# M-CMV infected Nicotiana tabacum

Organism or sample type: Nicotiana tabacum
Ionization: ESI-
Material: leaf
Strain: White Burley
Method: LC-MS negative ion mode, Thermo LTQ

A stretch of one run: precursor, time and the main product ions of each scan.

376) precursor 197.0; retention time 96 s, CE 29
mz,intensity
61.8,100
153.0,1

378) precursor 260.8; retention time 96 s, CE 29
mz,intensity
137.0,1
175.1,55
217.0,100
233.0,1

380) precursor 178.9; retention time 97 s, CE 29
mz,intensity
86.8,7
88.8,19
100.9,3
106.8,8
112.8,5
116.9,4
118.8,15
124.9,1
127.7,1
130.7,7
131.9,1
132.9,16
134.8,100
135.9,3
140.9,2
142.9,24
148.8,7
149.8,1
150.9,2
158.8,6
160.9,61
163.0,1
179.0,2

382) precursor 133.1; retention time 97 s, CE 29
mz,intensity
114.9,1
133.0,100

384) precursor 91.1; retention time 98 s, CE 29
mz,intensity
89.6,9
90.7,100

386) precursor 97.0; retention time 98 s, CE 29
mz,intensity
52.7,3
96.6,100

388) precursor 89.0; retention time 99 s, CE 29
mz,intensity
87.8,15
88.9,100

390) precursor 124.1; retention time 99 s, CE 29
mz,intensity
59.8,2
61.8,100
79.0,11
79.6,59
92.0,2
92.7,2
103.9,3
104.9,10
105.8,2
123.9,19

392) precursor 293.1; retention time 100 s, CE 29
mz,intensity
88.8,1
100.9,7
109.1,1
112.8,7
118.8,5
127.1,1
130.8,100
132.0,7
143.0,3
161.0,1
173.1,5
174.0,1
178.8,2
184.9,3
221.2,2
237.1,1
249.1,2
269.9,3
270.9,1
274.6,1
275.2,3
279.1,2

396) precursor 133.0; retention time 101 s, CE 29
mz,intensity
114.9,1
132.9,100

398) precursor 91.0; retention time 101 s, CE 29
mz,intensity
70.9,1
90.8,100

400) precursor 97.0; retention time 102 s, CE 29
mz,intensity
52.6,3
96.7,100

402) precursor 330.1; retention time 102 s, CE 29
mz,intensity
149.9,1
300.2,1
312.2,100
313.2,7

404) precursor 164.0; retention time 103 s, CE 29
mz,intensity
73.8,3
74.8,2
75.8,1
83.9,2
84.8,1
88.8,1
92.7,2
100.8,9
101.9,3
102.9,3
103.8,1
106.0,1
118.7,21
119.9,100
120.8,20
130.9,7
132.0,4
132.7,16
133.9,3
134.9,6
135.8,5
137.0,7
145.0,5
146.9,12
148.9,29
149.9,2
163.9,21

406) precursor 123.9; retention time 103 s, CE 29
mz,intensity
59.8,2
61.8,100
78.1,2
79.6,84
91.7,2
92.9,1
103.9,6
104.9,6
105.8,1
123.8,17

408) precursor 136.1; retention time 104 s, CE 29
mz,intensity
90.8,2
105.8,1
116.8,1
135.9,100

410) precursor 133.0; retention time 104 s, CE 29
mz,intensity
114.8,1
132.8,100

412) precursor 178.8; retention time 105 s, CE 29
mz,intensity
71.0,2
86.8,3
88.9,13
100.8,1
106.6,2
112.8,2
116.9,4
118.9,12
125.0,2
130.9,6
132.9,10
134.0,100
134.8,39
140.8,2
142.8,19
148.3,1
149.0,7
150.0,1
151.1,2
158.9,2
160.7,42
179.2,2

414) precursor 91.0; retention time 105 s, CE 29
mz,intensity
89.9,14
90.9,100

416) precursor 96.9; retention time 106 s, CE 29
mz,intensity
52.8,4
96.7,100

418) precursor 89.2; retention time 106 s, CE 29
mz,intensity
87.8,9
88.8,100

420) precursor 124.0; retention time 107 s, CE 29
mz,intensity
59.8,3
61.7,100
77.4,1
79.6,97
91.9,2
92.9,1
103.9,2
104.9,8
105.8,3
123.8,18

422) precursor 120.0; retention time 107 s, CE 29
mz,intensity
69.8,3
74.9,1
87.8,40
99.8,17
100.9,1
119.8,100

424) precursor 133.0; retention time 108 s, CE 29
mz,intensity
114.9,1
132.8,100

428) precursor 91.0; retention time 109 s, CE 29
mz,intensity
89.9,11
90.9,100

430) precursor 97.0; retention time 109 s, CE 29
mz,intensity
52.7,3
96.9,100

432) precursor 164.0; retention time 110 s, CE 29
mz,intensity
73.7,4
74.9,3
83.8,2
89.9,2
90.8,1
92.9,1
99.9,3
100.8,5
101.8,4
102.8,2
114.8,2
116.9,2
117.8,2
118.9,27
119.8,100
120.9,16
130.9,3
131.9,7
132.9,8
133.8,4
135.0,5
136.0,8
137.0,6
144.9,3
145.8,2
147.0,14
148.8,33
164.0,18

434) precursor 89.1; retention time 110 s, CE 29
mz,intensity
74.8,1
88.7,100

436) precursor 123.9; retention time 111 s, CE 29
mz,intensity
59.8,3
61.8,100
79.0,10
79.6,64
90.7,1
92.0,2
103.9,2
104.9,9
106.0,2
123.8,23

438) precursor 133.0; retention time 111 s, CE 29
mz,intensity
114.9,2
133.0,100

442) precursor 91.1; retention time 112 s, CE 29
mz,intensity
60.0,1
89.0,1
90.8,100

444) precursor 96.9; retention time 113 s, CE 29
mz,intensity
52.7,3
96.8,100

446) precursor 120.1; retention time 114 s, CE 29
mz,intensity
69.7,3
87.8,36
91.9,1
92.9,1
99.9,16
100.8,1
119.8,100

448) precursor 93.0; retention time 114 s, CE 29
mz,intensity
60.7,1
73.9,1
92.8,100

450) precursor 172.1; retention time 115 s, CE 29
mz,intensity
72.9,1
153.1,29
154.0,35
172.1,100

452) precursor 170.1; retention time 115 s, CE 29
mz,intensity
71.9,4
152.0,56
152.9,100
154.0,4
170.0,37

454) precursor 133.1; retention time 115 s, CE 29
mz,intensity
114.9,2
132.9,100

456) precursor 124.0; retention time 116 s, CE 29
mz,intensity
59.8,1
61.7,100
79.1,16
79.7,73
92.7,1
104.1,3
104.9,9
105.8,2
123.8,19

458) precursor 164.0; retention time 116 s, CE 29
mz,intensity
71.7,3
119.9,4
146.9,100
148.0,3
163.9,79

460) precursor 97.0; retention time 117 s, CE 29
mz,intensity
52.8,3
96.8,100

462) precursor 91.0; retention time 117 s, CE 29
mz,intensity
58.9,1
59.9,1
90.8,100

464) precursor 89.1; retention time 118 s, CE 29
mz,intensity
87.8,12
88.7,100

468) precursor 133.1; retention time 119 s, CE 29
mz,intensity
114.9,1
132.9,100

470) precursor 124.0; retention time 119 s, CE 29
mz,intensity
61.7,100
77.2,1
79.1,23
79.8,55
91.9,3
103.8,4
104.8,9
105.8,1
123.8,20

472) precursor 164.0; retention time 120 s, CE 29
mz,intensity
70.7,3
71.7,2
74.8,3
83.8,5
91.0,2
91.9,3
92.8,3
100.9,7
101.7,6
102.8,5
115.1,3
118.7,28
119.9,90
120.9,16
130.8,10
132.1,8
132.9,8
133.9,5
135.0,6
135.9,9
136.9,6
142.8,6
143.9,2
144.8,2
146.9,100
148.0,10
149.0,35
163.9,49

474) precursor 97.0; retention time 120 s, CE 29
mz,intensity
52.7,4
78.9,1
96.6,100

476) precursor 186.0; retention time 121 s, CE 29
mz,intensity
90.9,2
91.8,3
92.8,2
96.9,1
116.0,1
121.8,1
122.8,2
123.9,7
124.8,100
125.8,6
134.6,1
140.9,2
146.0,1
146.9,4
147.8,3
149.0,1
155.0,1
165.8,4
166.8,10
167.9,5
169.0,4
186.0,11

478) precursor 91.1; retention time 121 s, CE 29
mz,intensity
59.1,1
59.9,1
72.0,1
72.9,1
76.0,1
88.9,1
90.7,100

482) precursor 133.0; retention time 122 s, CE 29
mz,intensity
83.9,1
101.9,1
114.8,2
133.0,100

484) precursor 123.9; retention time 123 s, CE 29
mz,intensity
59.8,4
61.7,100
78.0,2
79.7,79
91.9,2
92.7,2
103.8,4
104.8,7
105.8,3
123.8,21

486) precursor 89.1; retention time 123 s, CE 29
mz,intensity
70.9,1
75.9,1
88.7,100
